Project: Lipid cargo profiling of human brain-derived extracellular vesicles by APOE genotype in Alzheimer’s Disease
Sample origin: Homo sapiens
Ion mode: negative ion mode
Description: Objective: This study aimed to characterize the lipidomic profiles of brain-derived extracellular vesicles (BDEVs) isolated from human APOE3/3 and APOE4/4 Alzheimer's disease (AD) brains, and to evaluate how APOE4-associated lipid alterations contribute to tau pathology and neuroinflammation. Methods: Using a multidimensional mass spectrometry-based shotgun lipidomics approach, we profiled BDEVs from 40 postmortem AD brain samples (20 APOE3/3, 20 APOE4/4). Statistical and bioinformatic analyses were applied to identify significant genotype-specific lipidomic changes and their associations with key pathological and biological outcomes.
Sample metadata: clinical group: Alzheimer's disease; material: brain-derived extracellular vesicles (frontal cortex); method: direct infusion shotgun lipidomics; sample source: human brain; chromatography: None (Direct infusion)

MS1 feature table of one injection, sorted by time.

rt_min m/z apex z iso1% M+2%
2.42 723.480 8.6e4 - - -
2.42 853.848 7.8e4 - - -
2.42 634.337 6.9e4 - - -
2.42 627.477 6.3e4 - - -
2.46 825.934 8.5e4 - - -
2.47 759.942 9.2e4 - - -
2.47 860.538 9.0e4 - - -
2.47 861.680 7.4e4 - - -
2.48 823.567 8.0e4 - - -
2.48 886.654 7.9e4 - - -
2.48 866.521 7.7e4 - - -
2.48 965.562 7.6e4 - - -
2.49 659.243 9.2e4 - - -
2.49 614.529 9.0e4 - - -
2.49 874.584 8.7e4 - - -
2.49 877.656 8.7e4 - - -
2.49 653.493 8.4e4 - - -
2.49 788.583 9.6e4 - - -
2.49 720.861 8.0e4 - - -
2.49 814.598 8.0e4 - - -
2.49 872.532 8.0e4 - - -
2.49 610.279 7.1e4 - - -
2.49 744.330 7.0e4 - - -
2.51 916.523 7.3e4 - - -
2.52 586.279 8.8e4 - - -
2.52 711.480 7.8e4 - - -
2.52 851.528 6.1e4 - - -
2.53 687.274 7.7e4 - - -
2.55 596.358 7.8e4 - - -
2.56 870.661 6.6e4 - - -
2.58 850.667 8.8e4 - - -
2.58 874.583 8.8e4 - - -
2.58 847.627 7.2e4 - - -
2.58 916.620 6.7e4 - - -
2.59 958.923 6.8e4 - - -
2.60 754.942 7.0e4 - - -
2.61 654.949 8.4e4 - - -
2.61 908.927 7.8e4 - - -
2.62 860.536 6.8e4 - - -
2.63 759.942 9.5e4 - - -
2.64 976.931 9.5e4 - - -
2.64 853.848 9.2e4 - - -
2.64 823.567 9.0e4 - - -
2.64 726.947 8.9e4 - - -
2.64 795.573 8.7e4 - - -
2.65 872.568 9.0e4 - - -
2.65 899.531 8.5e4 - - -
2.65 650.368 8.0e4 - - -
2.66 731.488 9.5e4 - - -
2.66 876.938 9.3e4 - - -
2.66 668.379 8.9e4 - - -
2.66 761.554 8.4e4 - - -
2.66 878.632 7.7e4 - - -
2.66 779.562 7.3e4 - - -
2.66 904.950 7.2e4 - - -
2.66 781.573 6.6e4 - - -
2.68 655.564 7.9e4 - - -
2.68 776.944 7.5e4 - - -
2.69 788.583 8.4e4 - - -
2.70 899.531 9.1e4 - - -
2.70 886.655 7.9e4 - - -
2.70 902.546 7.5e4 - - -
2.70 918.544 7.5e4 - - -
2.70 841.506 7.1e4 - - -
2.71 557.308 8.7e4 - - -
2.71 914.542 7.3e4 - - -
2.72 586.279 8.3e4 - - -
2.72 687.274 7.7e4 - - -
2.72 870.660 7.6e4 - - -
2.73 723.982 8.8e4 - - -
2.73 596.358 8.5e4 - - -
2.74 868.952 9.1e4 - - -
2.74 716.299 8.3e4 - - -
2.74 867.523 7.9e4 - - -
2.75 776.438 9.2e4 2 80 -
2.75 626.952 8.9e4 - - -
2.75 904.950 7.2e4 - - -
2.76 650.368 7.8e4 - - -
2.76 772.518 7.8e4 - - -
2.76 715.306 7.5e4 - - -
2.76 830.593 7.8e4 - - -
2.78 909.648 8.7e4 - - -
2.81 833.649 8.1e4 - - -
2.83 659.539 7.7e4 - - -
2.83 976.931 8.6e4 - - -
2.83 574.145 7.2e4 - - -
2.83 655.564 7.0e4 - - -
2.84 832.610 7.6e4 - - -
2.84 631.211 5.8e4 - - -
2.85 851.528 8.4e4 - - -
2.85 698.624 8.0e4 - - -
2.85 782.569 7.3e4 - - -
2.85 559.287 6.2e4 - - -
2.89 675.942 9.0e4 - - -
2.89 799.567 9.0e4 - - -
2.90 866.521 8.9e4 - - -
2.90 869.612 7.8e4 - - -
2.90 835.647 9.4e4 - - -
2.90 870.516 7.8e4 - - -
2.90 716.299 7.7e4 - - -
2.91 647.467 7.6e4 - - -
2.92 870.624 8.2e4 - - -
2.93 658.573 8.7e4 - - -
2.93 783.538 7.9e4 - - -
2.94 596.358 9.3e4 - - -
2.94 724.501 9.1e4 - - -
2.94 761.554 8.5e4 - - -
2.95 898.546 9.1e4 - - -
2.95 641.351 9.1e4 - - -
2.95 586.279 8.9e4 - - -
2.98 725.478 9.1e4 - - -
2.98 659.539 6.8e4 - - -
2.99 854.521 9.1e4 - - -
2.99 776.524 8.9e4 - - -
2.99 793.559 8.3e4 - - -
2.99 643.449 8.1e4 - - -
2.99 787.735 8.0e4 - - -
2.99 711.479 7.5e4 - - -
3.00 557.308 8.4e4 - - -
3.00 614.529 8.4e4 - - -
3.02 830.630 8.6e4 - - -
3.02 853.848 7.5e4 - - -
3.03 886.655 9.0e4 - - -
3.03 784.509 7.2e4 - - -
3.03 783.538 9.0e4 - - -
3.03 799.534 7.7e4 - - -
3.03 617.948 6.4e4 - - -
3.06 714.499 9.2e4 - - -
3.06 650.368 9.1e4 - - -
3.06 586.279 8.9e4 - - -
3.07 860.535 9.1e4 - - -
3.07 627.477 8.0e4 - - -
3.08 676.949 9.2e4 - - -
3.08 868.952 8.6e4 - - -
3.09 876.590 8.8e4 - - -
3.09 878.632 8.8e4 - - -
3.09 769.573 7.9e4 - - -
3.09 770.365 7.7e4 - - -
3.10 872.641 8.9e4 - - -
3.10 781.538 8.9e4 - - -
3.10 870.660 7.2e4 - - -
3.10 722.514 8.4e4 - - -
3.11 653.493 9.6e4 - - -
3.11 782.570 9.3e4 - - -
3.11 912.568 7.7e4 - - -
3.12 793.559 7.8e4 - - -
3.13 660.555 9.1e4 - - -
3.14 881.501 9.3e4 - - -
3.14 671.596 8.9e4 - - -
3.14 634.337 7.7e4 - - -
3.16 603.477 8.1e4 - - -
3.17 720.861 9.6e4 - - -
3.17 868.952 9.4e4 - - -
3.17 781.523 9.2e4 - - -
3.17 839.601 8.9e4 - - -
3.17 610.279 8.9e4 - - -
3.17 949.567 8.2e4 - - -
3.17 789.358 7.9e4 - - -
3.17 742.498 7.6e4 - - -
3.17 627.477 6.8e4 - - -
3.17 848.509 9.4e4 - - -
3.17 793.439 8.9e4 - - -
3.17 876.590 8.3e4 - - -
3.17 807.575 8.2e4 - - -
3.17 830.519 7.7e4 - - -
3.18 874.583 6.9e4 - - -
3.20 643.448 7.4e4 - - -
3.23 772.520 8.4e4 - - -
3.24 793.559 8.3e4 - - -
3.24 631.509 8.1e4 - - -
3.24 899.531 7.7e4 - - -
3.24 860.658 9.0e4 - - -
3.24 869.612 8.9e4 - - -
3.24 837.624 8.8e4 - - -
3.24 682.395 8.5e4 - - -
3.24 904.951 8.1e4 - - -
3.24 584.300 7.6e4 - - -
3.25 852.505 9.7e4 - - -
3.25 872.640 8.7e4 - - -
3.26 795.573 9.5e4 - - -
3.26 931.638 9.2e4 - - -
3.26 787.736 7.3e4 - - -
3.27 584.953 9.6e4 - - -
3.31 782.569 9.5e4 - - -
3.31 683.503 9.0e4 - - -
3.33 804.956 9.1e4 - - -
3.33 914.541 8.8e4 - - -
3.34 765.526 7.1e4 - - -
3.35 904.950 8.4e4 - - -
3.35 912.569 7.9e4 - - -
3.35 667.946 7.5e4 - - -
3.36 671.467 9.1e4 - - -
3.36 949.567 8.8e4 - - -
3.36 559.288 8.5e4 - - -
3.36 637.356 8.1e4 - - -
3.38 868.953 8.8e4 - - -
3.38 720.861 9.0e4 - - -
3.41 647.467 8.1e4 - - -
3.42 787.736 9.3e4 - - -
3.42 894.545 9.0e4 - - -
3.43 657.488 9.1e4 - - -
3.43 580.965 7.8e4 - - -
3.43 660.555 6.9e4 - - -
3.44 880.611 9.7e4 - - -
3.44 765.527 7.6e4 - - -
3.45 584.518 9.4e4 - - -
3.45 696.374 9.2e4 - - -
3.45 740.013 8.8e4 - - -
3.45 688.267 7.4e4 - - -
3.45 589.498 8.2e4 - - -
3.45 793.439 8.0e4 - - -
3.45 717.943 7.9e4 - - -
3.45 565.334 7.4e4 - - -
3.46 584.952 9.0e4 - - -
3.46 724.502 7.3e4 - - -
3.47 890.686 8.3e4 - - -
3.49 661.548 8.9e4 - - -
3.50 912.567 9.6e4 - - -
3.50 789.357 9.5e4 - - -
3.50 772.523 8.9e4 - - -
3.50 871.535 7.7e4 - - -
3.51 676.384 8.0e4 - - -
3.51 559.288 7.5e4 - - -
3.51 683.503 9.5e4 - - -
3.51 678.400 8.8e4 - - -
3.51 671.596 8.5e4 - - -
3.51 807.575 8.2e4 - - -
3.51 584.518 7.8e4 - - -
3.51 936.844 7.1e4 - - -
3.53 856.499 8.7e4 - - -
3.54 603.477 9.3e4 - - -
3.54 770.365 8.8e4 - - -
3.54 560.455 7.4e4 - - -
3.56 647.467 9.4e4 - - -
3.56 914.542 8.1e4 - - -
3.57 608.321 9.0e4 - - -
3.57 671.467 8.7e4 - - -
3.57 787.736 8.3e4 - - -
3.58 904.950 9.4e4 - - -
3.58 860.658 8.1e4 - - -
3.60 818.629 9.4e4 - - -
3.60 918.544 7.7e4 - - -
3.61 602.530 8.5e4 - - -
3.62 789.356 9.0e4 - - -
3.62 722.514 8.8e4 - - -
3.63 731.489 9.4e4 - - -
3.63 711.981 8.1e4 - - -
3.63 765.528 7.9e4 - - -
3.63 889.567 7.5e4 - - -
3.63 988.846 7.3e4 - - -
3.65 781.522 9.3e4 - - -
3.65 841.505 9.2e4 - - -
3.65 846.531 9.0e4 - - -
3.65 778.517 9.1e4 - - -
3.65 656.512 7.4e4 - - -
3.67 872.641 9.2e4 - - -
3.67 904.950 8.3e4 - - -
3.69 632.204 7.4e4 - - -
3.70 787.736 9.2e4 - - -
3.70 854.521 8.9e4 - - -
3.70 610.279 8.7e4 - - -
3.70 651.477 8.5e4 - - -
3.70 823.568 8.3e4 - - -
3.70 634.337 7.9e4 - - -
3.71 731.489 9.3e4 - - -
3.72 839.600 7.8e4 - - -
3.73 591.404 8.7e4 - - -
3.74 681.505 9.5e4 - - -
3.75 720.861 8.7e4 - - -
3.75 912.568 8.7e4 - - -
3.75 761.554 8.3e4 - - -
3.76 559.288 9.3e4 - - -
3.76 973.786 8.4e4 - - -
3.79 841.505 8.6e4 - - -
3.79 651.477 7.3e4 - - -
3.79 871.536 9.2e4 - - -
3.79 853.848 8.7e4 - - -
3.79 918.543 8.0e4 - - -
3.80 823.568 9.1e4 - - -
3.80 658.573 7.5e4 - - -
3.85 817.506 9.5e4 - - -
3.85 782.570 9.0e4 - - -
3.86 778.517 9.6e4 - - -
3.86 651.477 9.5e4 - - -
3.86 671.467 8.7e4 - - -
3.86 681.505 8.3e4 - - -
3.86 592.326 8.0e4 - - -
3.86 871.536 9.6e4 - - -
3.86 859.522 9.6e4 - - -
3.86 722.511 9.5e4 - - -
3.86 559.288 8.6e4 - - -
3.86 801.513 8.4e4 - - -
3.87 720.861 8.5e4 - - -
3.88 610.279 7.7e4 - - -
3.89 960.937 9.1e4 - - -
3.90 660.554 8.2e4 - - -
3.91 686.605 9.5e4 - - -
3.92 818.629 9.3e4 - - -
3.92 760.442 7.9e4 - - -
3.92 848.509 8.6e4 - - -
3.92 779.561 8.4e4 - - -
3.92 976.931 6.9e4 - - -
3.95 699.480 8.8e4 - - -
3.95 827.523 6.6e4 - - -
3.97 782.570 8.1e4 - - -
